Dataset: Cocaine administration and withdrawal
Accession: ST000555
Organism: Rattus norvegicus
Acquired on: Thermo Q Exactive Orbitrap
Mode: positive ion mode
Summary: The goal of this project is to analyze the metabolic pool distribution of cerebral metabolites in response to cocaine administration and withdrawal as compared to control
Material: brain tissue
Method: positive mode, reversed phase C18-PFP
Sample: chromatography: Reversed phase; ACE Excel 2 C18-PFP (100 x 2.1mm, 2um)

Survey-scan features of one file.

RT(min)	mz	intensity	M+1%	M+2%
5.83	397.3	3.3e4	-	-
5.83	613.5	3.2e4	-	-
5.83	583.3	3.2e4	-	-
5.83	577.3	2.9e4	-	-
5.83	605.4	2.9e4	-	-
5.83	823.5	1.1e5	-	-
5.83	642.1	7.8e4	-	-
5.83	665.6	7.7e4	-	-
5.83	660.3	5.5e4	59	-
5.83	854.7	4.9e4	60	-
5.83	673.5	4.3e4	-	-
5.83	828.7	4.2e4	-	-
5.83	283.2	4.0e4	-	-
5.83	881.8	3.8e4	-	-
5.83	193.1	3.5e4	-	-
5.83	903.7	3.1e4	72	-
5.83	478.8	3.1e4	-	-
5.83	925.5	3.0e4	-	-
5.83	449.5	2.8e4	-	-
5.83	640.4	2.7e4	-	-
5.83	385.1	2.6e4	-	-
5.84	370.4	9.8e4	-	-
5.84	620.4	4.8e4	-	-
5.84	821.8	4.4e4	-	-
5.84	612.2	3.8e4	-	-
5.84	647.5	3.4e4	-	-
5.84	407.5	3.0e4	-	-
5.84	884.8	2.7e4	88	-
5.85	621.3	7.2e4	51	-
5.85	742.3	5.0e4	57	-
5.85	591.4	5.0e4	62	-
5.85	603.4	4.5e4	-	-
5.85	618.5	4.0e4	-	-
5.85	619.4	3.8e4	-	-
5.85	607.2	3.5e4	-	-
5.85	890.5	3.1e4	-	-
5.86	393.4	7.8e4	35	-
5.86	853.7	6.4e4	-	-
5.86	872.5	6.2e4	-	-
5.86	873.6	6.2e4	81	-
